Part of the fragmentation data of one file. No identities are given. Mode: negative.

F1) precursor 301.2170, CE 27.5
301.2170	100
69.5634	1

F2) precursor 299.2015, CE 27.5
299.2014	100
119.0503	4
284.0339	1

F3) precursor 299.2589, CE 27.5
59.0138	100
299.2588	48

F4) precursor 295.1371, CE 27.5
280.1136	100
181.0328	70
295.1371	69
221.0640	27
265.0897	16
195.0486	9
222.0716	9
237.0948	8
281.1172	7
207.0484	6
59.0138	6
263.1108	5
182.0366	4
193.0325	3
147.0445	3
180.0248	3
279.1049	3
262.1031	2

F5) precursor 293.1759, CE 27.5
221.1544	100
236.1052	69
220.1467	49
205.1233	8
71.0138	8
192.1155	7
222.1578	7
293.1761	7
177.0921	5
237.1089	5
218.0944	2

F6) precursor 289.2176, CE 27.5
289.2172	100
59.0137	1

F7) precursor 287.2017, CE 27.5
287.2015	100
59.0134	1

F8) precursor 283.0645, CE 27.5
203.1077	100
148.0530	22
283.0645	21
180.0428	19
204.1108	6

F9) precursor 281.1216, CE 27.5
281.1215	100
181.0328	9
154.0094	8
182.0405	4
149.0608	2
167.0172	2
153.0018	1
214.0301	1
195.0484	1
122.0374	1
266.0970	1
168.0248	1
162.0686	1
196.0562	1
222.0717	1
121.0662	1
263.1101	1

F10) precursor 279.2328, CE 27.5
279.2328	100
69.9722	2
59.0138	1
170.8179	1

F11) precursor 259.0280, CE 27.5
164.0478	100
259.0278	40
179.0713	31
79.9573	22
165.0510	5
244.0044	3

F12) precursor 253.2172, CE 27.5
253.2169	100
70.5856	52
102.4833	20
99.2129	16

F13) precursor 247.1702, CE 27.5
247.1701	100
149.0612	1
231.1383	1

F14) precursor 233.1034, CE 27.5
217.0720	100
233.1032	96
149.0096	77
74.9907	8
134.9939	8
218.0730	7
161.0639	4
150.0093	3
159.0847	2
136.9731	2

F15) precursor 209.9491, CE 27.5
61.9883	100
209.9490	25

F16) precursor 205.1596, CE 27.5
205.1596	100
189.1283	2

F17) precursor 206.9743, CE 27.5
61.9883	100
206.9744	6

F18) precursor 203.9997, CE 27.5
61.9883	100
59.0138	6
60.0171	2

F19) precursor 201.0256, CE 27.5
59.0138	100
201.0254	10
157.0356	6

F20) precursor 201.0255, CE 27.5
59.0138	100
201.0254	11
157.0357	6

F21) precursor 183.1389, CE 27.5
183.1389	100
140.0111	2
168.0066	2
139.0035	1
111.0085	1
124.0164	1
136.9879	1

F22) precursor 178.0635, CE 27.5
163.0401	100
135.0453	76
107.0503	5
164.0435	4
178.0638	3
136.0487	2

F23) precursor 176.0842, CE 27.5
176.0842	100
161.0608	62
160.0530	4
162.0642	3
146.0374	2
159.0455	1

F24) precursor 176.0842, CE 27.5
176.0842	100
161.0608	65
160.0529	3
162.0638	2
146.0373	2
159.0451	2

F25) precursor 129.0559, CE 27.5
69.7898	100
129.0557	45
98.1997	28
79.8747	20
91.1675	19
91.7361	17
51.7256	16
97.3132	16
50.0511	15

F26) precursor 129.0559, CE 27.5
129.0558	100
85.0297	17
85.0658	17

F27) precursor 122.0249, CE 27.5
95.0139	100
122.0250	95
94.0298	73
78.0349	44
66.0349	12
67.0189	7
68.9979	5
61.9882	4
95.0502	4
108.0217	4

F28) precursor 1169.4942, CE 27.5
481.2569	100
152.9958	54
245.0430	47
253.2171	26
1169.4938	14
171.0064	11
482.2597	8
96.9696	4
227.0326	3

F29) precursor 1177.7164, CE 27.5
273.0436	100
163.0400	48
178.0634	42
193.0868	34
135.0452	7
274.0468	4

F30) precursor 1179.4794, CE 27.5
505.2571	100
277.2171	73
152.9958	35
1179.4801	9
506.2605	8
1075.4700	5
278.2205	5
227.0326	3

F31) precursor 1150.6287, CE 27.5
474.2622	100
277.2170	90
196.0379	11
475.2658	8
140.0119	7
278.2205	5
152.9959	2
214.0485	2

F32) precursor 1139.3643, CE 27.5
96.9601	100
455.1014	88
146.0373	22
164.0479	14
179.0713	14
79.9574	11
275.0231	11
161.0608	6
456.1046	6
122.9759	6
95.9523	5
150.0322	3
80.9652	2

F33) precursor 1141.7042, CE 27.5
385.2382	100
277.2171	33
209.1181	30
386.2418	8
227.1286	5
253.0926	4
235.0819	2
278.2210	2

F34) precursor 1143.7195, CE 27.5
387.2538	100
277.2170	36
209.1181	28
388.2572	9
227.1288	5
235.0822	3
253.0928	3
278.2208	2

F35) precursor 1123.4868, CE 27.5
481.2571	100
1123.4805	73
152.9959	51
78.9590	45
245.0429	36
80.9652	25
253.2170	23
79.9574	14
225.0075	12
171.0065	9
482.2596	8
94.9809	6
164.9863	5
227.0332	4
96.9697	3
148.9908	2
78.9859	2
101.0246	2

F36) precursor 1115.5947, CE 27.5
96.9601	100
437.0906	63
79.9573	10
438.0938	4

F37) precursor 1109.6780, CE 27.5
387.2538	100
388.2572	7
277.2169	5
225.1132	4
721.4172	4
299.2019	4
461.2024	3

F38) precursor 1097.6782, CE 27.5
504.3095	100
279.2327	92
78.9590	17
578.2706	16
577.2685	15
80.9652	9
224.0692	8
505.3129	8
280.2363	5
225.0073	3
168.0430	3
152.9959	2
94.9808	2
242.0798	2
164.9861	2
578.3488	2

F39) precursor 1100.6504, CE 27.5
279.2327	100
581.3221	92
504.3096	90
505.3128	76
280.2362	60
506.3153	54
78.9591	38
281.2388	24
507.3187	20
224.0694	11
152.9963	10
580.2704	9
582.3251	8
579.2697	8
282.2415	5
80.9651	5
225.0723	4
168.0432	4

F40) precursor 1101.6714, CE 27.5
277.2170	100
209.1181	74
359.2225	38
201.1131	31
253.0926	12
227.1288	10
235.0821	10
278.2204	7
513.3062	6
445.2075	4
360.2261	4
101.0244	3
697.4155	3
210.1214	2
437.2020	2
83.0502	2
171.1024	2

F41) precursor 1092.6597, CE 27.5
504.3093	100
279.2326	92
78.9590	17
224.0691	9
277.2170	7
505.3123	7
280.2361	5
191.0560	4
168.0430	3
152.9958	3
578.3473	3
900.4823	3
242.0792	2

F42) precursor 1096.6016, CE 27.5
577.2684	100
80.9652	34
279.2328	23
504.3095	22
225.0073	13
94.9809	8
578.2711	8
164.9863	7
79.9573	6
78.9590	4
148.9914	4
152.9860	3
78.9859	3
299.0441	3
134.9758	2
122.9759	2
224.0693	2

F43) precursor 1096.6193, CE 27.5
579.3047	100
502.2938	81
277.2169	75
503.2975	65
278.2206	48
504.3002	47
78.9591	32
505.3036	18
279.2237	17
580.3076	9
224.0694	9
152.9958	7
168.0428	5
242.0807	3
280.2257	2
431.2202	2
225.0721	2
413.2089	2

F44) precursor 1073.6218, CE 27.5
317.2118	100
275.0923	89
245.0815	84
99.0452	62
257.0817	43
231.1021	34
201.0919	30
159.0815	20
213.0923	19
171.0819	15
215.0713	11
183.0811	10
239.0712	9
143.0497	7
186.0686	7
187.0757	7
195.0815	7
157.0656	7

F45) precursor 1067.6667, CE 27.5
399.2537	100
400.2570	8
277.2172	2

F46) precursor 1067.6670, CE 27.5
399.2538	100
400.2571	8

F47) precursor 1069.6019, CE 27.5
502.2940	100
277.2171	75
78.9591	20
224.0692	9
503.2973	9
278.2209	5
168.0431	4
552.2864	4
152.9958	3
242.0801	2

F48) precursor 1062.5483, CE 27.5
343.2860	100
80.9650	71
912.8140	70
259.1734	69
78.9591	69
914.6189	67
1017.2389	64
378.8189	64
264.9483	57
116.0445	57

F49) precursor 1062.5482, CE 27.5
98.1982	100
764.1163	71
168.2911	68
106.6616	64
177.3041	63
89.7001	62
93.6056	60

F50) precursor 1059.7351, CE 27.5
277.2172	100
309.2069	44
253.0929	18
197.1183	18
291.1965	18
253.2175	17
235.0826	10
278.2205	5
101.0245	4
211.1333	3
111.0818	3
251.1653	3
209.1546	3
273.1860	2
225.1490	2
310.2109	2

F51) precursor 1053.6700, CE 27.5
375.1657	100
243.1235	55
183.1025	27
139.1129	20
181.1234	13
199.1338	10
96.9601	9
225.1130	8
376.1688	5
98.9561	2
126.9957	2

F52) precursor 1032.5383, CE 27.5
146.0459	100
102.0561	37
128.0354	33

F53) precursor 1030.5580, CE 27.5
78.9589	100
152.9959	89
116.9289	76
255.2315	72
135.0449	53
696.5663	46
309.2086	45
886.3073	44
256.2371	42
229.1693	40
277.2180	39
395.0496	37

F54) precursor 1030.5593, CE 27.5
78.9589	100
152.9960	33
116.9287	28
608.8174	26
186.1046	25
193.8244	24
468.8839	23
146.8192	22
79.9573	21

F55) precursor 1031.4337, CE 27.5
267.1599	100
122.0374	57
471.2233	42
266.1520	13
411.2024	11
149.0608	8
191.1077	7
265.1443	7
268.1633	7
472.2276	4
151.0765	4
179.1077	3
249.1498	3

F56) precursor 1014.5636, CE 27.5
293.2109	100
963.8672	100
294.2140	96
505.2310	96
80.9649	87

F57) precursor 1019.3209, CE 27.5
273.0436	100
163.0400	54
178.0634	53
193.0868	46
79.9573	27
135.0452	7
274.0468	4
179.0668	2

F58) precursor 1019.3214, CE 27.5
273.0436	100
178.0633	56
163.0400	55
193.0868	50
79.9573	26
135.0451	6
274.0470	4
179.0667	2

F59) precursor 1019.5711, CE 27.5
505.2572	100
277.2172	63
152.9960	31
78.9591	22
116.9288	10
506.2607	7
278.2209	3
227.0322	2
99.9260	2
96.9699	2

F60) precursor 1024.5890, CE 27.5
505.2568	100
277.2170	63
152.9958	30
78.9590	23
506.2601	9
278.2206	4
227.0321	3
279.2331	2

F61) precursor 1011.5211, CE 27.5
505.2570	100
277.2170	73
152.9958	32
78.9590	25
506.2603	10
146.0459	7
278.2206	5
227.0324	3
102.0560	2
96.9696	2

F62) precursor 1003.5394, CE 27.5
277.2172	100
309.2070	64
1003.5383	35
397.1345	34
197.1178	34
291.1966	13
415.1435	10
278.2202	7
235.0824	6
689.3354	6
89.0244	5
171.1023	5
71.0138	5
310.2105	4
379.1227	4
101.0244	4
253.0908	3
675.3536	3

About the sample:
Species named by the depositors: Helianthus annuus
Mass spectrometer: Q Exactive
Title: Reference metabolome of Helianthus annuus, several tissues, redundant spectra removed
